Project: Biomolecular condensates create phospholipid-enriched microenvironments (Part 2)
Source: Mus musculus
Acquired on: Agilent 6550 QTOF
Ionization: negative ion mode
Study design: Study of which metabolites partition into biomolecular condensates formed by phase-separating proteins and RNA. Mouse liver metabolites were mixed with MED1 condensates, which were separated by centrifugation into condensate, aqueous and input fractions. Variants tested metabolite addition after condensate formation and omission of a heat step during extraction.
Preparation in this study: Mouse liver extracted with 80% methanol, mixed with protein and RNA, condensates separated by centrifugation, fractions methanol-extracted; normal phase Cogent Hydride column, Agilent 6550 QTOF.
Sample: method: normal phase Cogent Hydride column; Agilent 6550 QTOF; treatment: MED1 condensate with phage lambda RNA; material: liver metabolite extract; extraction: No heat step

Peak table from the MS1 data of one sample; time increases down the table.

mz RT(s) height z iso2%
779.026 110 1.1e4 - -
819.027 110 1.0e4 - -
287.001 111 2.5e4 - -
121.030 111 2.1e4 - -
317.012 111 2.0e4 - -
623.128 111 1.4e4 - -
196.986 111 1.4e4 - -
603.016 111 1.4e4 - -
565.016 111 1.3e4 - -
247.002 111 1.3e4 - -
407.009 111 1.3e4 - -
492.016 111 1.2e4 - -
622.132 112 2.3e4 - -
363.004 112 2.0e4 - -
326.025 112 1.9e4 - -
637.090 112 1.8e4 - -
675.027 112 1.8e4 - -
397.004 112 1.5e4 - -
375.005 112 1.4e4 - -
333.001 112 1.4e4 - -
407.012 112 1.4e4 - -
621.022 112 1.4e4 - -
629.019 112 1.3e4 - -
500.015 112 1.2e4 - -
614.022 112 1.1e4 - -
524.016 112 1.1e4 - -
510.018 112 1.1e4 - -
428.014 112 1.0e4 - -
254.015 113 4.3e4 - -
361.997 113 3.9e4 - -
605.156 113 3.8e4 - -
267.011 113 3.4e4 - -
298.019 113 2.2e4 - -
355.004 113 1.7e4 - -
287.052 113 1.5e4 - -
236.002 113 1.5e4 - -
472.026 113 1.4e4 - -
322.023 113 1.1e4 - -
482.017 113 1.1e4 - -
330.919 113 1.0e4 - -
405.021 114 4.7e4 1 -
145.014 114 4.6e4 - -
351.221 114 3.5e4 - -
607.132 114 3.5e4 - -
674.039 114 3.3e4 - -
355.050 114 2.4e4 - -
435.083 114 2.4e4 - -
660.039 114 2.3e4 - -
320.995 114 2.1e4 - -
213.880 114 1.9e4 - -
360.006 114 1.5e4 - -
577.016 114 1.3e4 - -
263.001 114 1.3e4 - -
340.042 114 1.3e4 - -
289.259 114 1.2e4 - -
456.015 114 1.1e4 - -
299.003 114 1.1e4 - -
252.015 115 4.6e4 - -
449.099 115 2.5e4 - -
192.912 115 2.1e4 - -
91.040 115 1.6e4 - -
432.014 115 1.3e4 - -
448.019 115 1.2e4 - -
743.023 115 1.2e4 - -
552.018 115 1.1e4 - -
1177.639 116 2.2e4 1 -
126.905 116 1.7e4 - -
658.046 116 1.4e4 - -
434.013 116 1.3e4 - -
368.007 116 1.1e4 - -
630.023 116 1.1e4 - -
351.046 117 4.5e4 - -
339.197 117 1.7e4 - -
453.004 117 1.6e4 - -
365.007 117 1.5e4 - -
483.013 117 1.4e4 - -
128.998 117 1.4e4 - -
514.018 117 1.1e4 - -
452.014 117 1.1e4 - -
502.014 117 1.1e4 - -
757.028 117 1.1e4 - -
196.905 118 3.2e4 - -
267.065 118 1.7e4 - -
508.042 118 1.7e4 - -
631.348 118 1.5e4 - -
474.023 118 1.5e4 - -
314.016 118 1.4e4 - -
563.504 118 1.4e4 - -
525.017 118 1.4e4 - -
320.005 118 1.3e4 - -
297.152 118 1.2e4 - -
396.010 118 1.2e4 - -
460.013 118 1.1e4 - -
631.088 118 1.0e4 - -
209.935 119 3.7e4 - -
272.884 119 2.7e4 - -
317.028 119 2.5e4 - -
847.362 119 2.3e4 - -
207.000 119 1.4e4 - -
498.019 119 1.2e4 - -
884.537 119 1.2e4 - -
709.025 119 1.2e4 - -
749.025 119 1.1e4 - -
147.030 120 4.0e4 - -
511.011 120 1.8e4 - -
447.013 120 1.6e4 - -
211.932 120 1.5e4 - -
335.060 120 1.4e4 - -
294.180 120 1.3e4 - -
676.031 120 1.3e4 - -
234.012 120 1.2e4 - -
705.022 120 1.2e4 - -
562.493 120 1.2e4 - -
488.018 120 1.0e4 - -
244.989 121 4.0e4 - -
491.005 121 2.0e4 - -
431.010 121 1.8e4 - -
331.036 121 1.5e4 - -
579.017 121 1.4e4 - -
329.154 121 1.4e4 - -
273.005 121 1.3e4 - -
445.008 121 1.3e4 - -
443.011 121 1.3e4 - -
246.998 121 1.2e4 - -
713.022 121 1.2e4 - -
408.012 121 1.1e4 - -
534.016 121 1.1e4 - -
476.016 121 1.0e4 - -
212.980 122 2.1e4 - -
556.276 122 1.8e4 - -
339.007 122 1.7e4 - -
337.004 122 1.6e4 - -
301.008 122 1.4e4 - -
507.014 122 1.3e4 - -
100.961 122 1.1e4 - -
442.011 122 1.1e4 - -
266.024 122 1.1e4 - -
542.018 122 1.1e4 - -
574.019 122 1.1e4 - -
509.288 123 2.6e4 - -
309.038 123 1.8e4 - -
333.003 123 1.7e4 - -
645.086 123 1.6e4 - -
200.989 123 1.4e4 - -
516.018 123 1.3e4 - -
356.012 123 1.3e4 - -
685.020 123 1.3e4 - -
859.530 123 1.3e4 - -
268.010 123 1.2e4 - -
464.016 123 1.1e4 - -
717.022 123 1.1e4 - -
236.998 124 1.5e4 - -
527.011 124 1.4e4 - -
296.015 124 1.3e4 - -
478.016 124 1.1e4 - -
479.011 125 1.4e4 - -
219.999 125 1.4e4 - -
350.010 125 1.3e4 - -
612.024 125 1.1e4 - -
578.023 125 1.0e4 - -
213.012 126 3.1e4 - -
387.008 126 1.5e4 - -
210.989 126 1.5e4 - -
451.010 126 1.5e4 - -
416.016 126 1.3e4 - -
299.006 126 1.3e4 - -
426.998 127 1.9e4 - -
265.148 127 1.9e4 - -
394.996 127 1.8e4 - -
225.002 127 1.4e4 - -
415.006 127 1.4e4 - -
370.007 127 1.2e4 - -
159.940 127 1.2e4 - -
566.020 127 1.1e4 - -
254.995 128 2.5e4 - -
188.000 128 1.9e4 - -
323.005 128 1.6e4 - -
262.997 128 1.3e4 - -
521.013 128 1.3e4 - -
633.363 128 1.3e4 - -
187.000 128 1.3e4 - -
402.009 128 1.2e4 - -
294.987 129 3.3e4 - -
507.272 129 2.7e4 - -
270.004 129 1.5e4 - -
374.010 129 1.4e4 - -
217.025 129 1.4e4 - -
247.002 129 1.3e4 - -
466.015 129 1.3e4 - -
366.014 129 1.2e4 - -
257.000 129 1.2e4 - -
307.003 130 1.7e4 - -
334.063 130 1.6e4 - -
418.020 130 1.5e4 - -
216.992 130 1.5e4 - -
364.009 130 1.2e4 - -
272.001 131 1.4e4 - -
285.997 132 1.7e4 - -
131.035 132 1.7e4 - -
319.000 132 1.5e4 - -
338.009 132 1.5e4 - -
241.574 132 1.4e4 - -
184.008 133 2.7e4 - -
204.993 133 2.0e4 - -
384.012 133 1.7e4 - -
288.999 133 1.7e4 - -
300.014 133 1.6e4 - -
508.038 133 1.5e4 - -
254.992 134 2.9e4 - -
331.037 134 2.4e4 - -
282.031 134 1.9e4 - -
313.003 134 1.6e4 - -
325.002 134 1.5e4 - -
290.011 134 1.4e4 - -
294.179 134 1.3e4 - -
454.012 134 1.2e4 - -
39.004 135 4.2e4 - -
325.179 135 3.0e4 - -
111.019 135 2.3e4 - -
146.043 135 2.0e4 - -
234.065 135 1.7e4 - -
273.000 135 1.5e4 - -
334.016 135 1.5e4 - -
269.249 135 1.4e4 - -
304.022 135 1.4e4 - -
312.010 135 1.3e4 - -
487.131 137 4.6e4 - -
303.029 137 4.6e4 - -
379.252 137 2.9e4 - -
458.998 137 2.6e4 - -
370.115 137 2.3e4 - -
227.202 137 2.1e4 - -
215.067 137 1.8e4 - -
463.187 137 1.8e4 - -
143.081 137 1.8e4 - -
361.007 137 1.6e4 - -
295.890 137 1.5e4 - -
241.217 137 1.3e4 - -
118.928 138 2.3e4 - -
228.161 138 1.8e4 - -
371.868 138 1.7e4 - -
302.008 138 1.6e4 - -
372.867 138 1.5e4 - -
219.994 138 1.5e4 - -
123.545 138 1.5e4 - -
439.009 138 1.4e4 - -
199.171 138 1.4e4 - -
431.088 138 1.3e4 - -
108.487 139 3.2e4 - -
182.030 139 3.0e4 - -
189.041 139 2.8e4 - -
333.030 139 2.6e4 - -
440.995 139 2.3e4 - -
213.055 139 1.8e4 - -
171.139 139 1.7e4 - -
143.108 139 1.6e4 - -
394.999 139 1.5e4 - -
337.899 139 1.4e4 - -
424.014 139 1.3e4 - -
401.106 140 2.4e4 - -
425.011 140 2.2e4 - -
330.004 140 1.8e4 - -
157.123 140 1.7e4 - -
301.005 140 1.4e4 - -
114.934 141 3.5e4 - -
114.031 141 1.8e4 - -
263.001 141 1.4e4 - -
41.997 142 3.9e4 - -
94.981 142 3.0e4 - -
265.050 142 1.9e4 - -
373.008 143 2.3e4 - -
417.009 143 2.0e4 - -
352.008 143 1.6e4 - -
551.014 143 1.4e4 - -
154.018 144 2.9e4 - -
441.003 144 2.0e4 - -
317.039 145 3.8e4 - -
255.938 145 2.2e4 - -
331.001 145 1.9e4 - -
264.998 145 1.7e4 - -
242.990 146 2.7e4 - -
548.022 146 2.0e4 - -
390.017 146 1.5e4 - -
473.027 148 4.0e4 - -
599.320 149 2.1e4 - -
468.999 149 1.9e4 - -
307.078 149 1.7e4 - -
127.002 150 2.1e4 - -
258.922 151 3.0e4 - -
331.027 152 2.6e4 - -
250.954 154 2.7e4 - -
289.273 154 2.2e4 - -
320.996 155 1.6e4 - -
215.067 156 1.9e4 - -
334.063 156 1.8e4 - -
332.676 157 2.4e4 - -
394.996 157 1.6e4 - -
379.252 158 2.2e4 - -
503.007 158 2.1e4 - -
96.962 158 1.9e4 - -
307.103 158 1.8e4 - -
463.187 159 3.6e4 - -
330.037 159 3.2e4 - -
146.042 159 2.9e4 - -
334.052 159 2.3e4 - -
295.890 159 2.2e4 - -
254.995 159 2.0e4 - -
352.858 159 1.9e4 - -
256.237 159 1.7e4 - -
235.923 160 3.5e4 - -
330.042 160 3.2e4 - -
503.268 160 3.1e4 - -
325.177 160 2.9e4 - -
227.202 160 2.1e4 - -
131.035 160 2.0e4 - -
143.108 160 1.8e4 - -
157.123 160 1.8e4 - -
199.171 160 1.8e4 - -
212.980 160 1.7e4 - -
129.056 160 1.6e4 - -
219.489 161 4.6e4 2 -
272.995 161 4.2e4 - -
158.106 161 3.6e4 - -
143.082 161 2.6e4 - -
123.545 161 2.5e4 - -
284.268 161 2.0e4 - -
269.249 161 1.9e4 - -
159.066 161 1.8e4 - -
151.061 162 3.3e4 - -
127.016 162 2.4e4 - -
171.139 162 2.2e4 - -
272.062 162 1.9e4 - -
182.996 162 1.7e4 - -
272.000 162 1.6e4 - -
88.004 163 2.7e4 - -
165.040 164 1.9e4 - -
599.320 164 1.7e4 - -
463.689 164 1.6e4 - -
274.995 164 1.5e4 - -
167.020 166 3.1e4 - -
481.131 166 1.9e4 - -
140.985 166 1.6e4 - -
174.017 168 4.2e4 - -
208.989 168 2.6e4 - -
126.905 168 1.5e4 - -
489.122 169 2.0e4 - -
238.019 169 1.7e4 - -
234.996 170 2.8e4 - -
71.014 170 1.9e4 - -
189.058 171 2.6e4 - -
188.000 171 1.8e4 - -
359.042 172 3.2e4 - -
437.012 172 1.6e4 - -
470.023 172 1.5e4 - -
272.046 174 4.5e4 - -
356.994 174 1.5e4 - -
208.935 175 1.7e4 - -
238.984 176 2.1e4 - -
243.062 176 1.9e4 - -
279.001 177 3.0e4 - -
503.009 177 1.4e4 - -
385.002 178 1.9e4 - -
125.001 178 1.8e4 - -
491.003 178 1.6e4 - -
202.999 179 1.7e4 - -
505.012 179 1.6e4 - -
262.993 180 2.7e4 - -
426.997 180 1.7e4 - -
431.011 181 1.6e4 - -
336.899 181 1.5e4 - -
268.994 182 1.8e4 - -
674.039 183 2.2e4 - -
185.009 183 3.6e4 - -
334.052 183 2.1e4 - -
331.016 183 1.7e4 - -
607.132 184 2.5e4 - -
290.020 184 2.1e4 - -
115.944 184 2.1e4 - -
417.005 184 2.0e4 - -
255.000 184 1.7e4 - -
186.047 184 1.7e4 - -
473.028 185 3.3e4 - -
287.994 185 2.6e4 - -
196.905 185 2.5e4 - -
192.912 185 1.9e4 - -
331.021 185 1.9e4 - -
317.008 185 1.8e4 - -
211.002 186 4.3e4 - -
192.051 188 3.7e4 - -
119.035 188 1.9e4 - -
468.994 188 2.9e4 - -
127.002 188 1.9e4 - -
149.046 190 2.5e4 - -
622.133 191 2.2e4 - -
911.378 193 2.1e4 - -
191.020 195 2.4e4 - -
301.006 196 3.3e4 - -
223.026 196 2.4e4 - -
290.010 198 2.1e4 - -
369.007 199 2.6e4 - -
